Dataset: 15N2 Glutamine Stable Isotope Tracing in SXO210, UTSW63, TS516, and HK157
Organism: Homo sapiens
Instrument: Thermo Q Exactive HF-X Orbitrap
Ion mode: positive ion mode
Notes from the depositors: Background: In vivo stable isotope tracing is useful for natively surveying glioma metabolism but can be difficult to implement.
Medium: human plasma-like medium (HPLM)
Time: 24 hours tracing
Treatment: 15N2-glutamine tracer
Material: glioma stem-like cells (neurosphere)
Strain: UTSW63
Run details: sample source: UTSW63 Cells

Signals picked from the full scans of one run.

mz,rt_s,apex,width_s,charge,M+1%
217.081,597,2.1e4,14,-,-
717.058,597,2.1e4,8,-,-
589.006,598,1.5e5,11,1,20
573.933,598,9.0e4,16,1,23
214.090,598,7.6e4,13,-,-
673.094,598,4.2e4,12,-,-
687.884,598,3.6e4,11,-,-
484.115,598,3.6e4,11,-,-
322.076,598,3.2e4,14,-,-
197.053,598,2.9e4,20,-,-
693.893,598,2.9e4,15,-,-
627.904,598,2.5e4,19,-,-
605.894,598,2.4e4,13,-,-
652.115,598,2.1e4,12,-,-
567.926,599,1.8e5,14,1,20
567.966,599,5.5e4,16,-,-
611.931,599,4.8e4,13,-,-
297.081,599,3.5e4,18,-,-
150.026,599,3.0e4,113,-,-
205.081,599,2.8e4,25,-,-
240.093,599,2.7e4,54,-,-
591.906,599,2.6e4,13,-,-
234.909,599,2.5e4,50,-,-
172.115,599,2.3e4,34,-,-
85.051,599,2.2e4,9,-,-
73.076,599,2.0e4,31,-,-
140.001,600,1.3e5,18,-,-
147.076,600,9.3e4,14,-,-
595.928,600,4.1e4,16,-,-
118.065,600,3.1e4,14,-,-
296.101,600,3.1e4,15,-,-
627.946,600,3.1e4,16,-,-
710.033,600,3.1e4,15,-,-
89.107,600,2.9e4,79,-,-
546.960,600,2.9e4,13,-,-
116.106,600,2.4e4,15,-,-
393.978,600,2.0e4,11,-,-
126.970,601,1.4e5,56,-,-
611.902,601,4.7e4,13,-,-
72.081,601,3.9e4,53,-,-
239.105,601,2.7e4,38,-,-
222.087,601,2.5e4,27,-,-
85.028,601,2.0e4,26,-,-
387.970,603,2.7e4,18,-,-
405.007,603,2.5e4,7,-,-
179.061,603,2.4e4,18,-,-
172.975,604,8.3e4,19,-,-
569.924,604,3.0e4,18,-,-
204.097,604,2.3e4,16,-,-
404.175,604,2.2e4,29,-,-
140.985,605,1.5e5,50,-,-
72.081,605,8.3e4,56,-,-
240.039,605,2.7e4,23,-,-
178.985,605,2.6e4,22,-,-
336.846,605,2.5e4,23,-,-
416.859,605,2.4e4,16,-,-
175.118,605,2.4e4,57,-,-
131.117,605,2.1e4,9,-,-
400.885,606,3.2e4,23,-,-
202.885,606,2.5e4,62,-,-
219.026,606,2.5e4,18,-,-
130.061,606,2.2e4,18,-,-
209.164,606,2.1e4,8,-,-
112.075,606,2.1e4,16,-,-
444.029,607,5.9e4,12,-,-
224.842,607,4.5e4,32,-,-
438.840,607,2.9e4,22,-,-
200.893,608,3.8e4,45,-,-
412.888,608,3.0e4,14,-,-
341.016,608,2.9e4,33,-,-
234.917,608,2.4e4,13,-,-
381.078,608,2.4e4,45,-,-
127.050,608,2.3e4,40,-,-
96.927,608,2.0e4,26,-,-
420.831,610,3.5e4,7,-,-
115.094,610,3.1e4,43,-,-
77.071,610,2.7e4,26,-,-
252.048,610,2.4e4,13,-,-
143.106,610,2.3e4,23,-,-
342.854,610,2.3e4,11,-,-
396.989,610,2.2e4,11,-,-
452.878,611,8.1e4,39,-,-
270.953,611,3.6e4,21,-,-
224.062,611,2.6e4,35,-,-
442.856,611,2.1e4,19,-,-
151.115,611,2.0e4,8,-,-
338.882,612,8.6e4,83,1,26
250.891,612,5.5e4,28,-,-
167.996,612,3.7e4,16,-,-
290.883,612,2.3e4,9,-,-
162.112,612,2.1e4,5,-,-
376.897,612,2.0e4,9,-,-
184.919,613,6.5e4,26,-,-
254.979,613,5.5e4,55,-,-
266.864,613,3.6e4,45,-,-
209.012,613,3.0e4,69,-,-
321.912,613,2.7e4,47,-,-
432.084,613,2.4e4,19,-,-
80.954,613,2.1e4,20,-,-
320.872,614,7.3e4,83,-,-
305.898,614,2.6e4,16,-,-
337.886,614,2.3e4,22,-,-
484.826,614,2.2e4,12,-,-
153.980,614,2.0e4,7,-,-
132.084,614,2.0e4,15,-,-
203.052,615,6.4e4,52,-,-
118.088,615,2.7e4,6,-,-
372.099,617,3.4e4,41,-,-
409.951,617,2.5e4,21,-,-
378.899,617,2.5e4,8,-,-
367.910,617,2.3e4,16,-,-
224.840,618,5.8e4,6,-,-
112.112,618,4.1e4,22,-,-
144.047,618,3.7e4,47,-,-
454.813,618,3.4e4,26,-,-
352.053,618,2.4e4,23,-,-
281.050,618,2.2e4,16,-,-
209.153,618,1.9e4,15,-,-
122.056,619,6.9e4,23,-,-
402.990,619,5.6e4,8,-,-
424.972,619,3.7e4,6,-,-
252.048,619,2.8e4,14,-,-
387.016,620,1.8e5,7,1,14
371.042,620,1.8e5,7,-,-
248.034,620,1.2e5,7,-,-
408.997,620,7.5e4,8,-,-
381.008,620,6.3e4,7,-,-
172.922,620,5.5e4,7,-,-
205.154,620,3.4e4,19,-,-
653.150,620,2.5e4,5,-,-
406.849,620,2.0e4,15,-,-
150.112,621,2.8e5,79,-,-
538.165,621,5.8e4,6,-,-
448.114,621,5.6e4,57,-,-
393.024,621,5.3e4,9,-,-
287.086,621,4.7e4,8,-,-
84.045,621,3.7e4,8,-,-
419.313,621,3.1e4,8,-,-
200.967,621,3.1e4,28,-,-
138.066,621,2.9e4,22,-,-
156.948,621,2.8e4,14,-,-
484.982,622,8.1e4,6,-,-
631.167,622,6.5e4,6,-,-
227.063,622,3.5e4,9,-,-
340.949,622,2.9e4,12,-,-
110.060,622,2.8e4,27,-,-
105.074,622,2.3e4,20,-,-
159.112,622,2.1e4,39,-,-
447.027,624,1.6e5,7,-,-
285.068,624,1.5e5,13,-,-
463.001,624,1.3e5,7,-,-
444.029,624,7.2e4,10,-,-
224.841,624,5.8e4,29,-,-
469.009,624,5.6e4,7,-,-
223.080,624,3.8e4,5,-,-
197.053,624,3.3e4,13,-,-
151.096,624,3.2e4,57,-,-
85.028,624,2.4e4,25,-,-
222.087,624,2.3e4,13,-,-
115.050,624,2.1e4,20,-,-
102.055,625,1.4e5,12,-,-
301.042,625,8.0e4,11,-,-
180.086,625,6.7e4,12,-,-
212.841,625,6.0e4,9,-,-
198.866,625,4.2e4,9,-,-
94.045,625,3.5e4,32,-,-
134.044,625,3.3e4,15,-,-
204.097,625,3.3e4,23,-,-
353.916,625,2.7e4,7,-,-
300.859,625,2.7e4,129,-,-
146.980,625,2.6e4,20,-,-
508.788,625,2.6e4,7,-,-
124.058,625,2.5e4,42,-,-
236.860,625,2.5e4,7,-,-
164.008,625,2.1e4,12,-,-
213.122,625,2.1e4,29,-,-
235.091,626,2.4e5,5,-,-
132.065,626,2.1e5,7,-,-
184.073,626,1.6e5,13,-,-
174.886,626,1.5e5,9,-,-
294.834,626,1.5e5,7,-,-
356.074,626,1.4e5,8,-,-
398.809,626,1.2e5,7,-,-
205.081,626,1.0e5,7,-,-
316.816,626,1.0e5,8,-,-
122.106,626,6.7e4,37,-,-
177.086,626,6.5e4,7,-,-
374.845,626,6.3e4,8,-,-
322.824,626,6.2e4,8,-,-
358.871,626,5.6e4,12,-,-
378.056,626,4.7e4,12,-,-
354.025,626,4.5e4,8,-,-
88.039,626,4.5e4,14,-,-
236.889,626,4.3e4,6,-,-
306.850,626,4.2e4,5,-,-
338.340,626,4.0e4,16,-,-
340.863,626,3.5e4,5,-,-
139.987,626,3.4e4,14,-,-
122.088,626,2.9e4,27,-,-
365.205,626,2.6e4,34,-,-
